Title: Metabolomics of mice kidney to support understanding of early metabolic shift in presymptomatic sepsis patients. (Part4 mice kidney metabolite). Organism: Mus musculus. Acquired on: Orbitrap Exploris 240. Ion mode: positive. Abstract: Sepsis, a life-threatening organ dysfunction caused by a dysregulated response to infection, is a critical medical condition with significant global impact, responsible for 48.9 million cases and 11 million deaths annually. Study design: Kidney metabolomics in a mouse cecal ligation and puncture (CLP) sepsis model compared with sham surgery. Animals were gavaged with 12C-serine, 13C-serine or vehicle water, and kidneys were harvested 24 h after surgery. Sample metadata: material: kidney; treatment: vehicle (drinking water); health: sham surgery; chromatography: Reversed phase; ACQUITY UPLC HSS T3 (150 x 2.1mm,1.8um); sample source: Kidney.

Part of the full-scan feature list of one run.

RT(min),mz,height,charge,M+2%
6.29,357.213,3.0e5,-,-
6.30,275.160,2.2e6,-,-
6.30,577.291,1.8e6,2,-
6.30,403.219,1.6e6,1,-
6.30,606.323,1.4e6,2,-
6.30,690.589,1.3e6,-,-
6.30,293.150,1.1e6,-,-
6.30,690.989,8.1e5,-,-
6.30,316.187,8.0e5,-,-
6.30,528.291,7.8e5,3,-
6.30,761.365,7.1e5,2,-
6.30,310.165,6.0e5,-,-
6.30,690.390,5.9e5,-,-
6.30,625.336,5.8e5,-,-
6.30,691.190,5.2e5,-,-
6.30,72.080,5.1e5,-,-
6.30,683.366,4.9e5,-,-
6.30,527.355,4.8e5,-,-
6.30,575.659,4.4e5,3,-
6.30,227.175,4.1e5,-,-
6.30,504.772,2.8e5,-,-
6.31,441.788,1.7e6,2,-
6.31,690.789,1.3e6,-,-
6.31,862.984,1.2e6,2,-
6.31,863.234,1.0e6,-,-
6.31,390.974,8.7e5,-,-
6.31,495.756,8.1e5,-,-
6.31,358.207,6.2e5,-,-
6.31,813.451,5.7e5,-,-
6.31,538.937,5.5e5,-,-
6.31,862.734,5.3e5,-,-
6.31,863.735,4.9e5,-,-
6.31,482.274,4.6e5,-,-
6.31,791.934,4.1e5,-,-
6.31,160.097,3.5e5,-,-
6.31,676.904,3.0e5,-,-
6.32,72.081,3.9e6,-,-
6.32,467.562,2.8e6,3,-
6.32,490.910,2.2e6,3,-
6.32,447.318,2.1e6,-,-
6.32,390.211,2.0e6,-,-
6.32,700.839,1.7e6,2,-
6.32,735.862,1.4e6,2,-
6.32,308.160,1.2e6,-,-
6.32,302.208,1.2e6,-,-
6.32,132.102,1.1e6,-,-
6.32,269.126,8.9e5,-,-
6.32,743.456,8.8e5,3,-
6.32,232.168,8.6e5,-,-
6.32,213.160,7.3e5,-,-
6.32,185.165,6.7e5,-,-
6.32,331.095,6.7e5,-,-
6.32,409.208,5.9e5,-,-
6.32,723.379,5.2e5,-,-
6.32,832.440,4.8e5,3,-
6.32,813.200,4.4e5,-,-
6.32,294.861,2.8e5,3,-
6.33,610.381,2.1e6,-,-
6.33,402.200,2.0e6,-,-
6.33,509.279,1.9e6,2,-
6.33,601.854,1.4e6,2,-
6.33,379.712,1.0e6,-,-
6.33,199.144,9.6e5,-,-
6.33,295.165,9.2e5,-,-
6.33,359.266,8.4e5,-,-
6.33,659.863,7.3e5,-,-
6.33,300.192,7.2e5,-,-
6.33,642.817,6.2e5,-,-
6.33,673.039,5.9e5,3,-
6.33,632.364,5.5e5,-,-
6.34,898.632,1.8e6,-,-
6.34,898.832,1.6e6,-,-
6.34,898.431,1.1e6,1,-
6.34,387.272,1.0e6,-,-
6.34,659.613,9.4e5,2,-
6.34,378.203,9.3e5,-,-
6.34,899.032,9.2e5,-,-
6.34,602.658,8.6e5,3,-
6.34,836.421,7.7e5,2,-
6.34,899.233,6.8e5,-,-
6.34,898.231,6.0e5,-,-
6.34,878.811,5.5e5,3,-
6.34,421.209,4.9e5,-,-
6.34,833.739,3.5e5,-,-
6.34,729.851,3.2e5,-,-
6.36,557.952,3.8e6,3,-
6.36,130.159,2.0e6,-,-
6.36,450.749,1.8e6,-,-
6.36,480.769,1.3e6,2,-
6.36,576.925,1.2e6,3,-
6.36,132.044,1.0e6,-,-
6.36,458.309,8.7e5,-,-
6.36,633.678,7.5e5,3,-
6.36,678.339,6.7e5,-,-
6.36,494.265,5.2e5,-,-
6.36,681.122,4.8e5,-,-
6.36,653.738,4.4e5,-,-
6.36,694.905,4.3e5,2,-
6.36,654.855,3.6e5,-,-
6.37,460.241,2.7e6,-,-
6.37,620.831,2.5e6,2,-
6.37,627.835,2.2e6,2,-
6.37,821.444,1.5e6,2,-
6.37,327.201,1.5e6,-,-
6.37,726.895,1.3e6,2,-
6.37,482.223,1.2e6,-,-
6.37,547.965,1.2e6,3,-
6.37,598.393,1.1e6,-,-
6.37,467.734,9.4e5,-,-
6.37,418.891,9.0e5,-,-
6.37,573.814,7.3e5,2,-
6.37,696.373,6.9e5,3,-
6.37,395.727,6.9e5,2,-
6.37,403.200,6.7e5,-,-
6.37,503.325,5.4e5,-,-
6.37,508.791,4.9e5,-,-
6.37,562.293,4.6e5,-,-
6.37,441.264,4.5e5,-,-
6.37,364.701,4.4e5,-,-
6.37,912.481,3.9e5,-,-
6.37,781.895,3.5e5,-,-
6.37,715.379,2.8e5,-,-
6.38,563.851,2.9e6,2,-
6.38,534.788,2.4e6,2,-
6.38,486.244,2.0e6,2,-
6.38,691.352,2.0e6,1,-
6.38,590.334,1.6e6,3,-
6.38,593.317,1.4e6,2,-
6.38,319.140,1.0e6,-,-
6.38,492.288,1.0e6,-,-
6.38,500.356,9.5e5,1,-
6.38,818.373,8.8e5,2,-
6.38,565.305,8.0e5,-,-
6.38,443.262,7.2e5,-,-
6.38,855.419,5.9e5,-,-
6.38,485.279,5.5e5,2,-
6.38,522.291,5.4e5,-,-
6.38,530.302,5.2e5,-,-
6.38,759.392,5.2e5,-,-
6.38,376.237,5.2e5,-,-
6.38,595.340,4.9e5,-,-
6.38,545.272,4.2e5,-,-
6.38,790.447,3.0e5,-,-
6.39,537.256,1.8e6,3,-
6.39,505.256,1.4e6,3,-
6.39,654.786,1.4e6,2,-
6.39,272.186,1.3e6,-,-
6.39,570.859,1.2e6,2,-
6.39,507.267,1.1e6,-,-
6.39,333.156,1.1e6,-,-
6.39,483.293,1.1e6,-,-
6.39,366.202,1.0e6,-,-
6.39,329.150,7.6e5,-,-
6.39,717.684,6.8e5,-,-
6.39,253.164,4.9e5,-,-
6.39,780.397,4.7e5,-,-
6.39,658.829,4.4e5,-,-
6.39,808.416,4.1e5,-,-
6.39,373.245,3.2e5,-,-
6.39,582.776,3.1e5,-,-
6.40,393.745,3.4e6,2,-
6.40,641.643,2.2e6,3,-
6.40,652.288,1.8e6,3,-
6.40,70.517,1.7e6,-,-
6.40,476.740,1.6e6,-,-
6.40,332.218,1.4e6,-,-
6.40,642.393,1.3e6,-,-
6.40,666.315,1.0e6,2,-
6.40,827.074,8.4e5,-,-
6.40,827.240,7.6e5,-,-
6.40,354.200,6.4e5,-,-
6.40,757.382,5.8e5,2,-
6.40,827.408,5.3e5,-,-
6.40,961.960,4.9e5,2,-
6.40,659.949,3.3e5,-,-
6.40,652.172,3.3e5,-,-
6.41,295.129,2.8e6,-,-
6.41,629.818,2.7e6,2,-
6.41,610.636,2.6e6,3,-
6.41,621.289,2.5e6,-,-
6.41,583.646,1.3e6,3,-
6.41,675.026,9.8e5,3,-
6.41,720.889,9.3e5,-,-
6.41,721.139,8.2e5,-,-
6.41,410.738,7.5e5,-,-
6.41,694.990,4.0e5,-,-
6.41,709.065,3.3e5,-,-
6.42,306.145,1.3e6,-,-
6.42,594.317,7.7e5,-,-
6.42,506.772,6.5e5,-,-
6.42,429.258,6.3e5,-,-
6.42,543.386,5.5e5,-,-
6.42,600.826,4.9e5,-,-
6.42,506.521,4.5e5,-,-
6.42,695.192,4.0e5,-,-
6.42,524.598,3.9e5,-,-
6.42,868.486,2.9e5,-,-
6.43,660.332,3.9e6,2,-
6.43,544.789,3.3e6,2,-
6.43,805.473,2.6e6,2,-
